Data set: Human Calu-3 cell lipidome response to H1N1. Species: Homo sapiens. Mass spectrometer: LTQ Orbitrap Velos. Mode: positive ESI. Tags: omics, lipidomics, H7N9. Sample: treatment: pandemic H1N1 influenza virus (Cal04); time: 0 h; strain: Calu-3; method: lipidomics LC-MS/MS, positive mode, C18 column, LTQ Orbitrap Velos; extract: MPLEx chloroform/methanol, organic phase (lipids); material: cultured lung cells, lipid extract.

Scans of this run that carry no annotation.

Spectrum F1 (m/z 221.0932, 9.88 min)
203.172: 999
143.027: 236
193.044: 216
165.067: 200
179.002: 75
117.060: 67
129.065: 55
135.983: 53

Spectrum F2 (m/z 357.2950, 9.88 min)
316.854: 999
105.032: 525
115.037: 367
267.964: 322
326.850: 221
221.151: 134
311.139: 117
247.165: 109
215.176: 97
135.115: 96
261.181: 90
339.133: 89
275.197: 80
147.115: 68
341.013: 66
161.130: 58
91.053: 53
243.207: 53

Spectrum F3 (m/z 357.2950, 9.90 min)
245.092: 999
339.126: 767
341.010: 335
114.980: 290
227.128: 243
132.898: 212
221.106: 151
235.201: 118
237.141: 86
275.118: 80
261.182: 77
297.126: 77
301.189: 76
215.134: 67
229.133: 65
201.197: 56
207.113: 52
217.107: 52

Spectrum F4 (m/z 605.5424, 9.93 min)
605.541: 999
95.084: 519
109.100: 361
97.100: 278
265.249: 230
135.115: 228
121.099: 205
123.115: 198
111.115: 186
149.130: 107
247.238: 86
267.264: 81
137.131: 79
107.084: 67
93.069: 64
165.161: 58
163.146: 47
151.146: 44

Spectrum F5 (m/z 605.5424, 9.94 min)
587.228: 999
265.310: 985
588.232: 968
547.445: 605
569.289: 583
545.219: 540
520.548: 466
321.221: 365
521.339: 349
531.390: 317
507.706: 294
485.288: 278
564.267: 264
544.465: 225
561.183: 207
573.990: 200
545.984: 172
508.497: 168

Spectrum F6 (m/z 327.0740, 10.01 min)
327.074: 999
105.032: 520
249.088: 128
91.053: 56
98.983: 44
207.114: 40
129.068: 38
171.042: 31
233.033: 30

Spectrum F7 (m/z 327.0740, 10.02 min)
207.077: 999
105.009: 913
250.948: 537
205.083: 530
309.081: 315
249.063: 253
206.159: 163
223.175: 88
221.189: 81
129.057: 79
267.103: 68
253.119: 45
281.241: 41

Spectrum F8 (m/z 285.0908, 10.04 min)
267.245: 999
241.110: 304
268.214: 196
243.275: 137
225.082: 83
269.184: 72
223.073: 64
207.079: 54
211.034: 53
257.247: 52
175.119: 51

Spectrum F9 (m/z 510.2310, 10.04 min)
433.148: 999
387.188: 798
465.173: 791
331.126: 511
377.086: 235
409.114: 191
369.175: 89
144.020: 40

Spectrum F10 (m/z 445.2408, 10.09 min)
429.098: 999
427.245: 409
385.374: 282
436.860: 268
326.005: 161
428.134: 116
384.203: 113
345.204: 109
401.055: 107
309.216: 98
258.095: 92
298.107: 90
307.152: 88
311.135: 85
358.171: 78
304.187: 75
374.050: 73
410.399: 70

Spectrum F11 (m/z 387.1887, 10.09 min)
331.126: 999
175.013: 130
387.188: 100
275.064: 94
231.075: 75

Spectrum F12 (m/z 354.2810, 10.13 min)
175.068: 999
103.079: 929
337.227: 504

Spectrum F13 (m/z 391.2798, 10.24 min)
280.140: 999
149.029: 876
374.229: 631
279.146: 506
337.074: 274
149.984: 206
375.247: 177
329.140: 169
333.161: 163
166.960: 143
261.112: 123
347.184: 109
314.170: 99
262.155: 87
350.207: 50
333.985: 47
331.124: 46
383.788: 45

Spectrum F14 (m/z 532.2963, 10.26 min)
514.262: 999
146.026: 347
128.125: 112
515.502: 68
487.393: 60
472.105: 52
387.118: 51

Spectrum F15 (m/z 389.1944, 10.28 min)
333.112: 999
332.161: 275
371.243: 51
222.150: 45

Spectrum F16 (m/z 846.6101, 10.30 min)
661.630: 999
562.319: 146
564.330: 131
759.486: 119
828.446: 68
605.611: 55
786.364: 42

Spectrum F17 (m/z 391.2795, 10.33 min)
279.138: 999
149.014: 894
113.055: 282
261.019: 269
166.996: 209
373.207: 158
71.105: 76

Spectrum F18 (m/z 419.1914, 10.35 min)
275.069: 999
127.047: 658
293.162: 459
401.124: 160
148.940: 104
359.018: 95
402.174: 86
402.919: 80
387.140: 76
377.898: 72
392.049: 67
335.043: 64
410.683: 58
376.982: 48
375.859: 46
348.957: 43
85.098: 42
382.948: 41

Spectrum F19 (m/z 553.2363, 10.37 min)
495.290: 999
535.376: 476
536.369: 325
493.290: 222
534.639: 193
446.247: 187
490.155: 147
509.026: 143
544.953: 127
477.495: 116
467.687: 110
479.509: 105
512.243: 100
517.076: 83
518.133: 81
521.213: 71
365.371: 70
523.402: 68

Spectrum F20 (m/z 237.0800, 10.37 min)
195.033: 999
116.966: 820
134.977: 107

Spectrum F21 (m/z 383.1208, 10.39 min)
247.069: 999
318.852: 50
109.100: 46
316.852: 43

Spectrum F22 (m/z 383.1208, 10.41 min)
246.996: 999
261.066: 490
365.200: 167
263.059: 58

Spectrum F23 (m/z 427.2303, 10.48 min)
269.148: 999
287.252: 239
129.017: 153
409.189: 94

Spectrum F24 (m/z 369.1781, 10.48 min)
313.116: 999
257.054: 216
327.073: 109
175.013: 75

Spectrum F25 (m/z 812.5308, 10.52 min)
605.622: 999
627.642: 924
725.586: 867
207.970: 802
714.682: 487
454.299: 71
645.618: 63

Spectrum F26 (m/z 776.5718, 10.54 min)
591.569: 999
758.442: 136
759.551: 88
754.634: 79
583.405: 51
378.423: 49

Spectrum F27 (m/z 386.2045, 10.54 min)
105.032: 999
247.108: 119
297.239: 85
158.070: 69
313.113: 49
325.115: 45

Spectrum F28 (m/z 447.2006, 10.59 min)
391.149: 999
353.172: 636
335.161: 41

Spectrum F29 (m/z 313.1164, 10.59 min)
313.116: 999
257.054: 421
175.013: 355
227.044: 215
193.098: 64
283.105: 34
105.032: 33
129.068: 25
231.075: 19
267.113: 18

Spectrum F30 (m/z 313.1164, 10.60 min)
257.040: 999
83.039: 281
205.064: 242
175.044: 201
295.111: 192
227.009: 98
193.129: 95
253.106: 85
231.098: 83
271.276: 74
238.989: 72
267.190: 58
283.216: 43

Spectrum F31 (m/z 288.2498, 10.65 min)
106.085: 999
227.197: 416
288.249: 133
178.068: 130
270.239: 51
177.065: 41

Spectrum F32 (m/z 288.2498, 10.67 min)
106.049: 999
227.176: 399
270.181: 184
88.098: 116
271.182: 80

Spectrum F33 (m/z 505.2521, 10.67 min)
447.200: 999
108.043: 395
425.165: 129
353.183: 90
505.247: 89
343.128: 53
412.038: 52
391.135: 46
184.889: 46
223.222: 44

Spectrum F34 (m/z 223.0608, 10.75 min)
207.029: 999
223.060: 910
105.032: 823
209.008: 610
145.063: 132
164.955: 108
205.098: 80

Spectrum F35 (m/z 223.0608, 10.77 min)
206.973: 999
205.147: 151
177.075: 136
208.978: 76

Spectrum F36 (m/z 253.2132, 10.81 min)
235.108: 999
217.208: 285
194.939: 183
211.019: 160
207.159: 136
193.032: 129
225.238: 59
197.077: 57
165.118: 47
137.134: 46

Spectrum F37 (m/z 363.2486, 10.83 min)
247.020: 999
345.194: 258
148.996: 169
265.156: 158
317.167: 149
346.093: 61
195.112: 52
303.073: 41

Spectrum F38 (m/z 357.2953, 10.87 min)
316.854: 999
267.964: 319
115.038: 248
326.849: 244
105.032: 222
227.922: 127
91.053: 76
298.842: 60
301.115: 46
317.853: 40

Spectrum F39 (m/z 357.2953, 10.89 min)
245.067: 999
115.052: 307
339.221: 272
132.930: 182
227.146: 181
341.041: 170
340.149: 99
301.097: 88
297.193: 81
237.089: 64
263.106: 53
311.204: 50
113.141: 46

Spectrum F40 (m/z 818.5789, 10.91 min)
633.614: 999
800.796: 169
801.602: 166
731.728: 106
729.667: 50

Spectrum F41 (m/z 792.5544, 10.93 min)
607.518: 999
775.543: 268
705.546: 186
605.575: 150
774.577: 97
707.414: 67
760.796: 66
761.485: 59
748.629: 56
731.863: 56
766.519: 48
716.411: 44
783.681: 43

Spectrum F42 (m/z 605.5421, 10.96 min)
605.542: 999
95.084: 571
109.100: 413
97.100: 284
265.249: 265
121.099: 246
135.115: 242
123.115: 223
111.115: 172
149.130: 110
247.238: 104
137.131: 84
267.263: 78
107.084: 72
151.146: 64
93.069: 56
165.162: 48
153.125: 43

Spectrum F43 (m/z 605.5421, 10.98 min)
265.241: 999
587.248: 681
588.244: 554
596.990: 536
267.212: 439
547.410: 346
561.978: 313
247.278: 267
521.124: 251
507.396: 249
549.440: 212
570.008: 186
527.225: 164
583.949: 161
517.327: 158
525.438: 154
545.682: 153
295.757: 141

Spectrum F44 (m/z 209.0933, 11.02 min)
191.124: 999
131.067: 340
149.073: 182
167.087: 108
151.103: 89
193.034: 70
153.150: 69
181.196: 64
167.945: 61
177.116: 60
121.068: 55
165.098: 54
95.088: 50
136.968: 49
135.018: 41

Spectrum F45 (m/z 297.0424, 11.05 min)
297.042: 999
279.228: 169
109.100: 49
261.218: 39
149.130: 31
233.223: 26
123.115: 23
105.032: 22
283.027: 22
95.084: 22
243.207: 20
121.099: 17
135.115: 14
91.053: 14
251.233: 13
139.110: 13
193.098: 11
241.060: 10

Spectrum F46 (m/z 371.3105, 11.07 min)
195.033: 999
116.966: 458
268.260: 286
111.043: 220
315.128: 171
129.053: 169
105.032: 137
101.058: 114
175.013: 100
268.946: 87
138.991: 72
314.119: 59
285.007: 45
205.098: 42

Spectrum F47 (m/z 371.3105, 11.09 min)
315.076: 999
259.223: 625
314.114: 293
355.094: 207
241.146: 180
128.966: 136
147.021: 122
353.218: 120
268.256: 114
329.016: 74
313.166: 47
311.100: 43

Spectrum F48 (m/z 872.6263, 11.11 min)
687.698: 999
785.508: 243
588.429: 99
854.715: 90
787.896: 81
786.604: 66
858.884: 51
815.516: 41

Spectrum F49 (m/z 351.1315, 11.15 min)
333.316: 999
305.325: 659
293.306: 152
269.107: 145
265.963: 114
187.194: 98
298.910: 92
334.255: 89
253.141: 88
149.122: 80
247.914: 75
315.351: 71
169.084: 71
249.193: 63
251.101: 60
307.927: 58
295.199: 57
323.275: 54

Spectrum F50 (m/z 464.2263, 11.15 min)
171.135: 999
275.344: 253
220.889: 225
233.980: 224
128.952: 212
161.824: 201
261.271: 194
133.980: 186
347.799: 183

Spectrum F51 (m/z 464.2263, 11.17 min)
447.283: 999
446.382: 627
455.525: 236
419.361: 236
406.036: 219
379.234: 204
420.062: 199
171.163: 178
408.322: 152
403.996: 114
407.001: 109
437.423: 99
420.853: 97
330.254: 96
344.169: 85
429.028: 84
366.237: 74
401.223: 74

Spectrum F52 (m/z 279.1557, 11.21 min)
149.021: 999
95.084: 950
109.100: 687
201.043: 598
121.100: 493
123.115: 401
105.032: 382
261.217: 368
137.094: 360
219.054: 332
135.115: 284
137.131: 208
107.084: 205
157.099: 175
191.141: 175
149.130: 172
119.083: 170
111.079: 169

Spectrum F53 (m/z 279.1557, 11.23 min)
205.118: 999
261.208: 956
149.091: 218
262.180: 180
251.155: 172
195.171: 153
242.973: 139
235.057: 106
137.096: 105
167.048: 101
183.165: 97
221.125: 92
151.076: 86
159.099: 74
165.153: 73
109.063: 70
233.195: 63
133.070: 57

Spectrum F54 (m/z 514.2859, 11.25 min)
497.324: 999
496.302: 914
146.101: 735
128.052: 324
415.270: 250
454.124: 138
428.905: 133
451.232: 122
409.324: 94
277.296: 85
416.049: 79
505.534: 75
484.253: 75
487.200: 72
421.098: 72
383.305: 65
468.298: 65
455.365: 60

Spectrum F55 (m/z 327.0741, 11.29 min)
250.957: 999
207.063: 438
309.226: 408
105.145: 96
267.049: 92
249.108: 89
175.023: 82
223.061: 66
231.179: 48
221.097: 43

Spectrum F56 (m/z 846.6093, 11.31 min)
661.633: 999
564.273: 113
759.515: 101
562.136: 76
603.691: 50
748.684: 41

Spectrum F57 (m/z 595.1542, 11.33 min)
539.076: 999
565.192: 223
577.336: 84
537.250: 72
578.221: 53
406.971: 47

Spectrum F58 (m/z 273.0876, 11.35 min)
255.037: 999
215.156: 272
256.129: 220
237.134: 187
227.155: 181
213.119: 165
231.164: 124
245.186: 121
211.268: 89
199.023: 85
245.939: 72
185.100: 71
169.085: 63
238.294: 62
145.025: 61
212.149: 44
127.004: 41

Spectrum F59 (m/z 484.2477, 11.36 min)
225.109: 999
395.201: 133
155.105: 72
99.079: 51
153.089: 49

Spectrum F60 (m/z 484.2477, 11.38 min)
467.261: 999
395.181: 980
466.415: 125
225.010: 61

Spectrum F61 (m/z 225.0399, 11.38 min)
105.032: 999
166.955: 104
147.042: 101
207.171: 81
197.093: 79
209.026: 73
105.068: 62
179.177: 50
109.100: 47
165.052: 41
211.005: 41
123.115: 40

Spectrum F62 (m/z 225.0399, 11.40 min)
207.162: 999
104.974: 445
209.059: 297
179.172: 170
123.135: 88
165.091: 85
183.120: 80
151.133: 53

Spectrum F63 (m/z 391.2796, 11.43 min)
279.139: 999
148.953: 801
113.077: 267
261.017: 208
166.969: 151
71.087: 56
373.133: 47

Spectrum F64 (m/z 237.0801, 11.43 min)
195.033: 999
116.967: 825
134.977: 106
237.080: 52

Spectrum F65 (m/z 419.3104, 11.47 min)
275.055: 999
293.193: 566
127.090: 530
410.757: 414
401.170: 346
149.022: 226
402.251: 161
359.008: 140
375.189: 135
85.117: 130
265.164: 73
391.920: 55
297.312: 54
321.127: 53
167.004: 51
337.193: 46
403.278: 40

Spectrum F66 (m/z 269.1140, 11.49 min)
269.113: 999
229.920: 811
239.916: 229
211.910: 65
213.064: 58
138.991: 56
140.989: 48
95.084: 43
109.100: 41
227.922: 40
191.021: 39
123.115: 39
181.031: 37
228.926: 35
251.197: 32

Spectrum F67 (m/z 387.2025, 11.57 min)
331.126: 999
229.096: 624
175.013: 187
285.158: 126
105.032: 106
275.063: 106
173.034: 83
231.075: 63

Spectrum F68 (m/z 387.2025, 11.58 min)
331.166: 999
369.136: 277
285.095: 195
229.102: 162
370.196: 122
327.250: 70
223.262: 61
303.132: 48
342.148: 48

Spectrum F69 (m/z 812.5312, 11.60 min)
725.656: 999
207.898: 981
605.595: 862
627.559: 761
714.677: 362
724.984: 108
795.437: 58
454.276: 49
645.742: 45
528.324: 42
341.310: 42

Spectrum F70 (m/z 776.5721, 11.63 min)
591.667: 999
759.495: 196
758.399: 93
767.867: 75
741.751: 70
580.428: 42
494.052: 42
372.264: 41
409.361: 41

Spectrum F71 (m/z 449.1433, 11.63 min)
260.989: 999
337.019: 463
393.081: 402
449.142: 307
147.115: 209
163.013: 59

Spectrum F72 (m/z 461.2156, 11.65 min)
461.215: 999
353.183: 527
405.153: 199
165.029: 109
297.121: 70
241.059: 35

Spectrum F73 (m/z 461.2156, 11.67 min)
353.188: 999
405.154: 958
443.222: 154
444.110: 76
401.237: 52

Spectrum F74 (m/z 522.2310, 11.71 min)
449.114: 999
505.174: 745
504.157: 206
466.240: 178
513.369: 69
337.410: 57
506.218: 56
